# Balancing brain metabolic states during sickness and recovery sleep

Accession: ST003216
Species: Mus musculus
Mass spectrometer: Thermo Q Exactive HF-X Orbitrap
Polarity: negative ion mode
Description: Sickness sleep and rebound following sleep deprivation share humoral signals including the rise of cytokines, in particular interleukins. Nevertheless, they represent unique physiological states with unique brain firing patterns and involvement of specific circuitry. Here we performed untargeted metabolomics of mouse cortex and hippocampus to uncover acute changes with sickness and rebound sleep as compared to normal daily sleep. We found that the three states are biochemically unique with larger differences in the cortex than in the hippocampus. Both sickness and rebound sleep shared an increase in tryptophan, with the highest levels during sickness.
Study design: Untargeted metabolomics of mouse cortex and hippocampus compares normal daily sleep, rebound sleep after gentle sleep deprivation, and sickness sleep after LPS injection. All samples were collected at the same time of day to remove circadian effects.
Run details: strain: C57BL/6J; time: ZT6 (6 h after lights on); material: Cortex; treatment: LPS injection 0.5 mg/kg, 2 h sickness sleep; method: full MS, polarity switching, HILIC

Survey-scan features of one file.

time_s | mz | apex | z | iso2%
101 | 148.0515 | 5.6e5 | - | -
101 | 120.0565 | 5.5e5 | - | -
101 | 105.0457 | 5.4e5 | - | -
101 | 130.0409 | 4.9e5 | - | -
101 | 300.1576 | 4.8e5 | - | -
101 | 436.2830 | 4.5e5 | - | -
101 | 147.0675 | 4.5e5 | - | -
101 | 150.0671 | 3.9e5 | - | -
101 | 157.0508 | 3.7e5 | - | -
101 | 118.0409 | 3.3e5 | - | -
101 | 212.1654 | 3.2e5 | - | -
101 | 82.0297 | 3.0e5 | - | -
101 | 162.0671 | 2.9e5 | - | -
101 | 186.0783 | 2.7e5 | - | -
102 | 199.7694 | 4.8e5 | - | -
102 | 225.1131 | 2.7e5 | - | -
103 | 357.2029 | 1.5e6 | 1 | -
103 | 300.1814 | 1.3e6 | 1 | -
103 | 452.2781 | 1.2e6 | 1 | -
103 | 572.2185 | 8.0e5 | - | -
103 | 213.9637 | 5.3e5 | - | -
103 | 149.0606 | 4.9e5 | - | -
104 | 584.3575 | 1.2e6 | 1 | -
104 | 437.2670 | 1.0e6 | 1 | -
104 | 157.0868 | 9.8e5 | - | -
104 | 345.2069 | 6.0e5 | 1 | -
104 | 113.0607 | 5.3e5 | - | -
104 | 604.3258 | 4.2e5 | 1 | -
104 | 628.3260 | 4.1e5 | - | -
104 | 155.0712 | 3.4e5 | - | -
104 | 457.2360 | 3.3e5 | - | -
104 | 490.2937 | 3.2e5 | - | -
105 | 582.3414 | 3.1e6 | 1 | -
105 | 254.1162 | 1.9e6 | - | -
105 | 202.1084 | 8.4e5 | - | -
105 | 520.3407 | 5.5e5 | - | -
105 | 463.2830 | 3.5e5 | - | -
105 | 417.2129 | 2.9e5 | - | -
105 | 580.3256 | 2.8e5 | - | -
106 | 494.3251 | 1.7e6 | 1 | -
106 | 131.0712 | 1.3e6 | - | -
106 | 214.1448 | 9.5e5 | - | -
106 | 253.2173 | 8.5e5 | 1 | -
106 | 208.1028 | 8.3e5 | - | -
106 | 461.2672 | 7.5e5 | 1 | -
106 | 206.0822 | 6.5e5 | - | -
106 | 236.0927 | 5.7e5 | - | -
106 | 170.1185 | 5.1e5 | - | -
106 | 152.9957 | 4.1e5 | - | -
106 | 468.2490 | 3.7e5 | - | -
106 | 171.0120 | 3.3e5 | - | -
107 | 83.0250 | 1.9e6 | - | -
107 | 172.0978 | 9.9e5 | - | -
107 | 91.0301 | 9.8e5 | - | -
107 | 464.2779 | 9.3e5 | - | -
107 | 82.0410 | 7.6e5 | - | -
107 | 145.0518 | 6.0e5 | - | -
107 | 165.0555 | 5.7e5 | - | -
107 | 136.0515 | 5.3e5 | - | -
107 | 293.1499 | 5.1e5 | - | -
107 | 111.0562 | 4.8e5 | - | -
107 | 236.1056 | 4.8e5 | - | -
107 | 134.0359 | 4.4e5 | - | -
107 | 164.9779 | 4.1e5 | - | -
107 | 111.0450 | 4.0e5 | - | -
107 | 97.0406 | 3.6e5 | - | -
107 | 159.0297 | 3.4e5 | - | -
107 | 107.0501 | 3.3e5 | - | -
107 | 180.0192 | 3.3e5 | - | -
107 | 125.0606 | 2.9e5 | - | -
107 | 108.0205 | 2.8e5 | - | -
108 | 261.1342 | 2.7e6 | - | -
108 | 152.5345 | 1.3e6 | - | -
108 | 135.0450 | 1.1e6 | - | -
108 | 185.0817 | 5.5e5 | - | -
108 | 127.0399 | 4.5e5 | - | -
108 | 159.1025 | 4.4e5 | - | -
108 | 139.0399 | 4.3e5 | - | -
108 | 297.1342 | 4.0e5 | - | -
108 | 199.0974 | 2.9e5 | - | -
108 | 199.0611 | 2.8e5 | - | -
109 | 87.0451 | 4.4e6 | - | -
109 | 85.0294 | 2.8e6 | - | -
109 | 73.0294 | 2.5e6 | - | -
109 | 103.0400 | 2.2e6 | - | -
109 | 123.0563 | 1.3e6 | - | -
109 | 306.0763 | 8.5e5 | - | -
109 | 469.1003 | 8.4e5 | - | -
109 | 186.1134 | 7.1e5 | - | -
109 | 201.1132 | 6.8e5 | - | -
109 | 156.0666 | 5.6e5 | - | -
109 | 310.1295 | 5.0e5 | - | -
109 | 137.0355 | 4.5e5 | - | -
109 | 143.0348 | 4.4e5 | - | -
109 | 130.0508 | 4.1e5 | - | -
109 | 170.0822 | 4.0e5 | - | -
109 | 192.0698 | 3.4e5 | - | -
109 | 173.0454 | 3.1e5 | - | -
109 | 226.1084 | 3.1e5 | - | -
109 | 215.0923 | 3.1e5 | - | -
111 | 138.0195 | 3.6e6 | - | -
111 | 179.0113 | 1.6e6 | - | -
111 | 187.0975 | 7.2e5 | - | -
111 | 244.1188 | 7.0e5 | - | -
111 | 202.0386 | 5.2e5 | - | -
111 | 146.0458 | 2.7e5 | - | -
112 | 169.0982 | 3.3e6 | 1 | -
112 | 123.0216 | 3.0e6 | - | -
112 | 96.9695 | 2.2e6 | - | -
112 | 78.9590 | 1.1e6 | - | -
112 | 237.0914 | 6.4e5 | - | -
112 | 86.9747 | 4.9e5 | - | -
112 | 159.0661 | 3.7e5 | - | -
113 | 188.0927 | 1.9e6 | 1 | -
113 | 147.0298 | 4.4e5 | - | -
114 | 93.0345 | 3.8e6 | - | -
114 | 156.9460 | 1.5e6 | - | -
114 | 170.9968 | 1.5e6 | - | -
114 | 168.0499 | 8.4e5 | - | -
114 | 234.9233 | 6.6e5 | - | -
114 | 119.0348 | 3.3e5 | - | -
114 | 252.9340 | 3.1e5 | - | -
115 | 75.0087 | 1.5e6 | - | -
115 | 171.0661 | 7.3e5 | - | -
115 | 242.1033 | 5.7e5 | 1 | -
115 | 140.0716 | 3.9e5 | - | -
115 | 200.9989 | 2.9e5 | - | -
116 | 101.0607 | 4.3e6 | - | -
116 | 167.0575 | 1.0e6 | 1 | -
116 | 139.0164 | 3.2e5 | - | -
116 | 215.0560 | 2.9e5 | - | -
117 | 138.0195 | 3.6e6 | - | -
117 | 73.0295 | 2.1e6 | - | -
117 | 93.0012 | 9.3e5 | - | -
117 | 189.0767 | 3.8e5 | - | -
117 | 75.0027 | 2.8e5 | - | -
118 | 377.1419 | 5.5e5 | - | -
120 | 77.0129 | 1.7e6 | - | -
120 | 172.9577 | 5.8e5 | - | -
123 | 166.0509 | 3.1e5 | - | -
124 | 143.1075 | 3.5e6 | - | -
124 | 87.0450 | 3.3e6 | - | -
124 | 89.0243 | 2.9e6 | - | -
125 | 150.0041 | 3.8e5 | - | -
125 | 206.0466 | 3.0e5 | - | -
125 | 105.9357 | 3.0e5 | - | -
125 | 248.9730 | 2.7e5 | - | -
126 | 73.0295 | 2.2e6 | - | -
129 | 84.0090 | 1.9e6 | - | -
130 | 138.0194 | 3.7e6 | - | -
131 | 105.9358 | 6.8e5 | - | -
132 | 123.9018 | 6.7e5 | - | -
132 | 125.9000 | 2.8e5 | - | -
133 | 74.9977 | 8.4e5 | - | -
133 | 107.9340 | 3.5e5 | - | -
133 | 264.1602 | 2.7e5 | - | -
134 | 75.0040 | 3.8e6 | - | -
134 | 73.0294 | 2.4e6 | 1 | 6
134 | 75.0123 | 1.1e6 | - | -
134 | 75.0203 | 1.1e6 | - | -
135 | 75.1981 | 6.9e5 | - | -
136 | 129.0919 | 2.6e6 | - | -
138 | 83.0250 | 5.8e5 | - | -
138 | 108.9960 | 3.8e5 | - | -
141 | 93.0344 | 4.3e6 | - | -
141 | 84.0090 | 1.9e6 | - | -
141 | 133.0517 | 3.4e5 | - | -
142 | 87.0450 | 3.8e6 | - | -
142 | 89.0243 | 2.6e6 | - | -
142 | 135.9707 | 4.8e5 | - | -
143 | 129.0919 | 2.5e6 | - | -
144 | 138.0194 | 3.4e6 | - | -
144 | 91.0300 | 6.8e5 | - | -
146 | 128.0351 | 4.0e6 | - | -
148 | 75.0035 | 3.5e6 | - | -
148 | 114.9361 | 1.0e6 | - | -
148 | 116.9343 | 4.7e5 | - | -
150 | 75.0126 | 9.5e5 | - | -
151 | 75.0036 | 2.7e6 | - | -
151 | 121.0405 | 1.6e6 | - | -
151 | 133.0517 | 1.4e6 | - | -
151 | 92.0253 | 1.4e6 | - | -
152 | 87.0450 | 3.5e6 | - | -
152 | 143.1075 | 3.3e6 | - | -
152 | 96.9694 | 1.5e6 | - | -
154 | 190.1447 | 5.1e5 | - | -
155 | 76.9879 | 7.2e5 | - | -
158 | 117.0555 | 4.3e6 | 1 | -
158 | 82.0410 | 2.7e6 | - | -
158 | 92.0253 | 1.9e6 | - | -
158 | 81.0457 | 1.2e6 | - | -
158 | 147.0674 | 9.0e5 | - | -
158 | 173.0831 | 4.7e5 | - | -
158 | 115.9205 | 4.0e5 | - | -
158 | 135.0674 | 3.6e5 | - | -
159 | 93.0344 | 3.7e6 | - | -
159 | 524.2780 | 9.6e5 | 1 | -
159 | 115.0035 | 5.2e5 | - | -
159 | 130.9440 | 4.0e5 | - | -
160 | 179.0113 | 1.1e6 | - | -
